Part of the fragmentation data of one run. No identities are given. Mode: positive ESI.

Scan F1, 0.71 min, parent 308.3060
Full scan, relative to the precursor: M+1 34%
308.3052	100
144.0831	25
59.0511	17
84.0455	17
159.0995	17
41.0261	8
43.0552	8
44.0513	8
57.0372	8
79.0546	8
81.0476	8
83.0499	8
93.0742	8
97.0656	8
98.0679	8
101.0561	8
105.0765	8
107.0928	8
109.1034	8
125.0612	8
130.0673	8
132.0849	8
134.0612	8
142.0676	8
145.0785	8
162.1040	8
164.1161	8
178.0805	8
193.1108	8
210.1818	8
213.0091	8
224.9051	8
227.0854	8
259.1439	8
262.2230	8
270.2856	8

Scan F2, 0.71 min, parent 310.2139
310.2107	100
101.0589	45
180.0721	36
254.1503	36
264.2432	36
57.0722	27
198.0834	27
236.1429	27
308.3052	27
56.0491	18
78.9871	18
91.0569	18
95.0862	18
100.0400	18
105.0707	18
107.0841	18
114.0554	18
123.0483	18
127.0763	18
138.0956	18
149.1026	18
152.0775	18
168.0735	18
177.0954	18
208.1432	18
292.2410	18
131.0854	9
133.1109	9
135.1193	9
137.1115	9
139.1182	9
144.0933	9
145.0802	9
146.0738	9
148.0815	9
151.0446	9

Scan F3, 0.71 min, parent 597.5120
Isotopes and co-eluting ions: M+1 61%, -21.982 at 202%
597.5074	100
311.2635	36
123.1184	12
313.2925	12
81.0741	8
91.0556	8
93.0728	8
95.0875	8
121.1058	8
131.0935	8
135.1160	8
159.1172	8
203.1893	8
237.2348	8
276.0927	8
310.2206	8
310.3419	8
570.3411	8
69.0725	4
71.0854	4
83.0807	4
95.9597	4
97.1044	4
147.1220	4
163.1525	4
173.1472	4
201.1411	4
213.1650	4
236.1343	4
239.2304	4
252.3097	4
269.1017	4
269.2400	4
295.2639	4
296.2259	4
326.1962	4

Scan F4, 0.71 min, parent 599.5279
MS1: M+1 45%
599.5290	100
313.2801	29
572.3466	19
597.5039	15
83.0871	9
85.1027	9
109.1034	9
119.0913	9
203.1893	9
239.2478	9
311.2586	9
67.0574	6
97.1003	6
107.0885	6
135.1226	6
278.2171	6
287.2485	6
296.2307	6
431.3361	6
491.3469	6
151.1465	3
161.1339	3
169.1100	3
172.1242	3
173.1379	3
177.0992	3
185.1369	3
187.1540	3
189.1743	3
191.1181	3
209.1420	3
231.1827	3
269.2423	3
312.2735	3
315.2882	3
335.9282	3

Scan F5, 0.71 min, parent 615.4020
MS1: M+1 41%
588.3874	100
352.1645	17
278.1257	7
599.5187	6
447.3633	5
180.1419	5
334.1584	4
296.1388	3
517.4345	3

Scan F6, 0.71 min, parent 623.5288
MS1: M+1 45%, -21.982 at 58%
623.5322	100
588.3976	35
339.2980	14
81.0691	6
337.2922	6
91.0569	5
109.1034	5
117.0693	5
135.1193	5
201.1770	5
239.2435	5
265.2654	5
352.1671	5
69.0702	3
79.0546	3
93.0715	3
95.0889	3
97.1044	3
107.0885	3
111.1223	3
119.0897	3
121.1011	3
123.1262	3
129.0739	3
145.1039	3
167.0984	3
311.2685	3
361.2980	3
393.3175	3
447.3663	3
596.3571	3
615.4277	3
171.1226	2
173.1398	2
185.1369	2
203.1613	2

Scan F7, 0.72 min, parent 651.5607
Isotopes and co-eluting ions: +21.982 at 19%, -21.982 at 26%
651.5639	100
623.5217	16
624.3782	7
69.0713	4
91.0569	4
95.0862	4
117.0739	4
135.1209	4
265.2608	4
79.0571	3
81.0703	3
83.0845	3
105.0736	3
123.1200	3
131.0903	3
145.1055	3
149.1352	3
175.1520	3
245.2102	3
247.2501	3
266.2666	3
339.3032	3
341.2994	3
157.1098	1
159.1119	1
171.1226	1
172.1187	1
173.1361	1
191.1394	1
199.1509	1
205.1049	1
206.1811	1
213.1732	1
215.1785	1
337.2870	1
340.2876	1

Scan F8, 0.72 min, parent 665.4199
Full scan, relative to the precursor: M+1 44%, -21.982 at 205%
638.4117	100
651.5674	34
352.1671	22
665.4193	8
278.1187	7
334.1558	5
567.4148	5
609.4144	5
180.1495	3
198.1586	3
207.1610	3
296.1412	3
339.2954	3
361.2900	3
379.1684	3
648.4753	3

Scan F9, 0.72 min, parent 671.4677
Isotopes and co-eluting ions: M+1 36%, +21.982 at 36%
638.4188	100
644.4625	87
385.2983	42
119.0867	21
131.0903	21
67.0551	14
81.0741	14
95.0875	14
121.1073	14
133.1061	14
157.1098	14
175.1539	14
185.1388	14
352.1566	14
361.2847	14
380.2035	14
665.5026	14
161.1036	7
169.1082	7
171.1189	7
173.1324	7
180.1400	7
183.1212	7
184.1153	7
187.1521	7
189.1357	7
199.1529	7
201.1790	7
203.1993	7
208.1838	7
211.1650	7
278.1374	7
283.2444	7
293.2365	7
321.8526	7
343.2286	7

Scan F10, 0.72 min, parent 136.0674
119.0391	100
136.0685	38
92.0264	14
91.0569	11
67.0298	10
94.0448	9
109.0564	7
65.0144	3

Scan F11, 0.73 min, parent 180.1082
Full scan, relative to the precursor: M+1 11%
91.0569	100
62.0616	15
44.0504	14
113.0326	6
65.0404	4

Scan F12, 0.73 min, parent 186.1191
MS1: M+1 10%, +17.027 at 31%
82.0667	100
186.1172	97
91.0542	26
100.0766	16
83.0512	14
94.0693	9
55.0572	7
42.0341	5
87.0428	5
43.0174	3
57.0722	3
62.0650	3
67.0551	3
80.0511	3
81.0741	3
98.0609	3
120.0794	3
123.0794	3
138.0956	3
150.0944	3

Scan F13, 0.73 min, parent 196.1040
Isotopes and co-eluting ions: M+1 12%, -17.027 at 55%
91.0569	100
136.0799	61
119.0529	53
137.0637	52
107.0521	5
118.0690	4

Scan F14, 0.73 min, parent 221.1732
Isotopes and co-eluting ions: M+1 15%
91.0569	100
136.0783	95
105.0722	94
72.0818	94
137.0654	51
119.0529	43
56.0502	33
61.0121	27
107.0507	21
55.0551	15
104.0561	15
158.0659	12
109.0667	9
120.0594	9
130.0721	9
74.0628	6
81.0703	6
85.0418	6
93.0742	6
108.0841	6
122.0991	6
132.0575	6
157.0780	6
175.0925	6
44.0523	3
65.0484	3
73.0287	3
79.0546	3
83.0384	3
94.0475	3
95.0450	3
105.9889	3
113.0699	3
115.0572	3
117.0724	3
118.0751	3

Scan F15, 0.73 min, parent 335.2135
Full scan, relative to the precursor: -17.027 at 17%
290.1977	100
288.2975	63
318.1845	52
106.0859	21
67.0597	14
83.0896	14
95.0889	14
97.1016	14
105.0722	14
109.1048	14
126.0233	14
131.0211	14
138.0263	14
161.0822	14
164.0477	14
210.1940	14
236.2185	14
254.2219	14
300.1767	14
69.0702	7
81.0703	7
88.0843	7
96.0795	7
107.0870	7
108.0154	7
123.1184	7
149.0322	7
151.1568	7
152.0462	7
159.1101	7
167.1910	7
175.1185	7
177.1309	7
179.0853	7
184.1057	7
189.1009	7

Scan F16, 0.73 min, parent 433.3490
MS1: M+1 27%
271.2152	100
289.2265	76
290.1857	76
107.0914	46
120.0856	46
253.2056	46
318.1845	46
43.0543	30
69.0760	30
71.0878	30
99.0487	30
166.0880	30
171.1226	30
138.0213	15
147.1185	15
149.0288	15
151.0532	15
159.1190	15
161.1071	15
167.0892	15
172.1278	15
177.1160	15
187.1386	15
196.0749	15
210.1961	15
216.1960	15
224.1154	15
241.2016	15
255.2223	15
273.2023	15
301.2637	15
315.7075	15
323.2483	15
334.2842	15
340.0414	15
351.2130	15

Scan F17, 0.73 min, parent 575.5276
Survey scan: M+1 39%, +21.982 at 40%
575.5281	100
237.2304	6
265.2630	4
109.1034	4
95.0861	4
83.0896	3
81.0716	3
135.1209	3
121.1057	3
97.1016	3
69.0713	3
111.1208	2
67.0574	2
149.1386	2
247.2523	1
123.1231	1
219.2193	1
548.3618	1
137.1361	1
341.3202	1
153.1295	1
93.0701	1
85.1027	1
125.1351	1
151.1517	1
107.0870	1
163.1525	1
339.3006	1
573.7695	1

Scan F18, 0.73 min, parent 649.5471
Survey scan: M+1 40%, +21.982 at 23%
649.5421	100
575.5281	81
265.2653	6
79.0546	4
339.2980	3
121.1042	3
93.0742	3
95.0889	3
131.0870	3
135.1193	3

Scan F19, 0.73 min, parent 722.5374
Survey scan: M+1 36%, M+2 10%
722.5363	100
649.5385	64
705.5062	45
133.0915	21
89.0604	16
177.1160	14
335.2690	10
131.0758	8
291.2448	8
550.5129	8
579.3476	8
175.1036	6
219.1361	6
221.1525	6
247.2169	6
265.1738	6
529.4047	6
41.0405	4
45.0362	4
85.1053	4
91.0542	4
127.1555	4
147.0879	4
161.1410	4
193.1303	4
211.1405	4
273.2209	4
289.2289	4
297.1869	4
299.2011	4
309.2114	4
317.2576	4
339.3135	4
353.2307	4
397.2515	4
404.2088	4

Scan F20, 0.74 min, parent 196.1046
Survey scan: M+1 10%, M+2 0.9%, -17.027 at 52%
91.0568	100
136.0798	63
137.0653	53
119.0528	50
118.0689	5
147.0486	5
107.0535	5

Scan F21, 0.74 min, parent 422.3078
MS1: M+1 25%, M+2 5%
256.2740	100
261.0316	95
422.3091	50
355.0792	39
193.0560	28
274.1088	18
274.2903	13
197.0698	13
273.1023	12
230.2603	9
149.0355	7
153.0077	7
181.0748	7
223.1443	7
257.1161	7
88.0777	5
102.0971	5
169.0715	5
179.1152	5
199.2123	5
245.1132	5
256.1007	5
263.0655	5
271.0924	5
291.0695	5
319.0522	5
404.2933	5

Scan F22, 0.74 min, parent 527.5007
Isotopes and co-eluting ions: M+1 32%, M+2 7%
527.5015	100
271.2498	36
509.4951	13
60.0455	12
300.3007	8
256.2717	8
229.2399	6
282.2847	6
254.2218	5
318.3147	5
422.3091	5
491.4836	5
188.0740	2
210.1939	2
228.1985	2
461.4609	2
130.0688	1
131.0821	1
135.1208	1
137.1344	1
149.0235	1
155.1044	1
193.0579	1
211.1812	1
212.2159	1
241.2255	1
255.2401	1
260.0403	1
264.2818	1
269.2352	1
271.9446	1
281.2750	1
357.2647	1
368.0527	1
381.8602	1
398.3781	1

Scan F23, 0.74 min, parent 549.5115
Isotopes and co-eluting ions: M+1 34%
549.5139	100
95.0888	7
83.0883	4
71.0865	4
97.1029	4
57.0700	4
109.1018	4
81.0703	3
211.2118	3
265.2652	3
85.1039	3
69.0725	3
123.1230	2
135.1208	2
237.2346	2
111.1207	2
239.2476	2
247.2521	2
67.0562	2
137.1360	2
527.5015	2
121.1072	2
219.2213	2
125.1366	1
99.1186	1
163.1524	1
149.1368	1
151.1533	1

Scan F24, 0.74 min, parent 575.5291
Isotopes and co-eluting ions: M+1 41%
575.5277	100
549.5172	5
265.2629	4
237.2281	3
97.1029	3
95.0875	3
81.0728	3
83.0870	3
121.1041	2
109.1033	2
149.1368	2
111.1192	2
123.1199	2
67.0551	2
69.0713	2
135.1208	2
137.1360	1
219.2192	1
71.0889	1
247.2521	1
107.0884	1
177.1701	1
93.0728	1
57.0722	1
163.1524	1
55.0550	1
239.2454	1
125.1366	1

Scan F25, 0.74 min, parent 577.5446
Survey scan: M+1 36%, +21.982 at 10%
577.5457	100
575.5277	6
239.2433	3
265.2629	3
95.0875	2
83.0857	2
97.1029	2
109.1018	2
71.0865	2
81.0715	1
85.1013	1
57.0711	1
123.1214	1
69.0725	1
111.1192	1
67.0562	1
121.1041	1
135.1192	1
247.2521	1
125.1350	1
137.1360	1
151.1516	1

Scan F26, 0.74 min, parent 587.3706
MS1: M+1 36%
577.5457	100
560.3495	13
339.2978	8

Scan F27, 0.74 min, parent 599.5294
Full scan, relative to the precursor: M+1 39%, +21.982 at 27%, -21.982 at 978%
599.5286	100
313.2873	24
203.1892	6
93.0714	6
239.2476	6
95.0875	6
560.3727	5
81.0703	5
57.0722	4
109.1033	4
269.2306	4
339.3055	4
119.0881	3
121.1026	3
123.1214	3
147.1167	3
159.1224	3
161.1356	3
393.3060	3
67.0562	2
69.0701	2
71.0889	2
83.0896	2
85.1039	2
91.0568	2
97.1016	2
105.0779	2
107.0884	2
117.0738	2
133.1044	2
135.1225	2
171.1243	2
367.3062	2
572.2856	2
77.0408	1
137.1410	1

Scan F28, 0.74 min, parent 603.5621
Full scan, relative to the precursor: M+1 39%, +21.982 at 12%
603.5614	100
265.2629	8
95.0875	3
81.0715	3
109.1062	2
69.0713	2
247.2477	2
135.1192	2
83.0870	2
121.1087	1
97.1016	1
599.5320	1
111.1192	1
149.1368	1
67.0551	1
165.1673	1
153.1329	1
123.1199	1
107.0869	1

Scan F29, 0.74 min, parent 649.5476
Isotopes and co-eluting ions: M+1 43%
603.5614	100
649.5417	14
265.2629	6

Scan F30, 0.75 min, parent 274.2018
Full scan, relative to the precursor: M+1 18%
144.0882	100
86.0987	58
132.0865	5
67.0574	4
69.0702	4
87.0309	4
117.0708	4
159.1012	4
161.1160	4
228.1901	4

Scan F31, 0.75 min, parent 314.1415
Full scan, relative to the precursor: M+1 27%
197.0798	100
314.1413	79
182.0861	65
144.0882	16
67.0563	7
109.1063	7
57.0722	5
71.0854	5
79.0533	5
86.0961	5
95.0848	5
107.0899	5
133.1044	5
136.0619	5
268.2193	5
274.2858	5

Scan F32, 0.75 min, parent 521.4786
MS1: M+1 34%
521.4830	100
95.0889	20
109.1034	14
69.0713	12
83.0871	12
81.0703	11
121.1042	11
211.2160	10
85.1027	10
57.0711	9
71.0854	9
237.2282	8
97.1044	7
123.1184	6
135.1225	6
209.1927	4
111.1193	3
240.2770	3
55.0561	3
67.0574	3
93.0728	3
113.1327	3
137.1361	3
149.1351	3
183.1858	3
219.2193	3
239.2434	3
265.2653	3
107.0870	2
191.1918	2
247.2478	2
43.0571	2
79.0558	2
99.0837	2
127.1523	2
151.1516	2

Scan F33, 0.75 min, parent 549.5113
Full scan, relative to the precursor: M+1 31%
549.5109	100
95.0875	9
211.2119	8
521.4798	5
83.0871	5
81.0728	4
97.1030	4
265.2607	4
57.0722	4
85.1027	4
237.2261	4
123.1215	4
109.1019	4
71.0878	4
239.2455	3
111.1178	3
69.0702	3
121.1042	3
67.0574	2
135.1193	2
137.1361	2
149.1386	1
55.0540	1
151.1516	1
219.2214	1
93.0715	1
99.1186	1
107.0870	1
165.1710	1
193.2025	1
247.2544	1

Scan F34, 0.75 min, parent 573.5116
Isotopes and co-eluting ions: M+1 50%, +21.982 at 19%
549.5109	100
573.5103	58
123.1199	5
95.0875	5
237.2261	5
81.0716	4
111.1193	4
121.1073	4
105.0721	3
109.1078	3
137.1394	3
211.2119	3
219.2151	3
339.2979	3

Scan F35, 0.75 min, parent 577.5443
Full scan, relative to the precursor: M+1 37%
577.5460	100
95.0875	4
265.2607	3
239.2455	3
109.1034	3
83.0883	2
81.0716	2
57.0711	2
97.1030	2
71.0866	2
123.1215	2
85.1027	1
111.1178	1
69.0690	1
67.0540	1
135.1193	1
247.2500	1
55.0561	1
149.1368	1
121.1057	1
151.1516	1
137.1361	1

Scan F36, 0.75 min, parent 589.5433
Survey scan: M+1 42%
577.5392	100
589.5502	10
265.2607	5

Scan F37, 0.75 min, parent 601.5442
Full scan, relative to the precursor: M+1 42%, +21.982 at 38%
601.5367	100
589.5366	19
265.2607	8
95.0861	7
263.2480	7
109.1092	6
121.1042	6
135.1193	6
81.0766	4
83.0883	4
574.3183	4
69.0748	3
85.0677	3
107.0870	3
111.1193	3
123.1231	3
125.1351	3
133.1028	3
137.1377	3
149.1403	3
163.1488	3
165.1764	3
189.1743	3
239.2455	3
245.2365	3
314.2857	3
321.2955	3
339.2979	3
353.2941	3
562.3876	3
599.6665	3
161.1428	1
167.1455	1
171.1207	1
175.1222	1
179.1059	1

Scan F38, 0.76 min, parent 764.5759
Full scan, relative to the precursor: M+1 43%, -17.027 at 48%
575.5314	100
601.5332	12
764.5673	6
592.5364	4

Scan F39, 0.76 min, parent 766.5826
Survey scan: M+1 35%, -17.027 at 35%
577.5460	100
575.5213	9
576.5298	3

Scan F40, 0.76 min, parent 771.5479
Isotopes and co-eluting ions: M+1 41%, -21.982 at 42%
771.5507	100
577.5425	96
195.0097	36
599.5254	7
766.5776	5
339.2953	3
749.5333	3

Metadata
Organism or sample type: Homo sapiens
MS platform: ABI Sciex 6600 TripleTOF
Preparation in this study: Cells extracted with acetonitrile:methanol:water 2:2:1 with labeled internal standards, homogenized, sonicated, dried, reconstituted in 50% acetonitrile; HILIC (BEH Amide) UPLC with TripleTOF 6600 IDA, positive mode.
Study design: Untargeted metabolomics of MCF-7 breast cancer cells comparing control cells with YEATS4 knockdown cells. The study tests how this histone crotonylation reader affects fatty acid metabolism. Pooled QC samples were also run.
Run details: material: breast cancer cells; strain: MCF-7; genotype: wild type; sample source: MCF-7 cell
Data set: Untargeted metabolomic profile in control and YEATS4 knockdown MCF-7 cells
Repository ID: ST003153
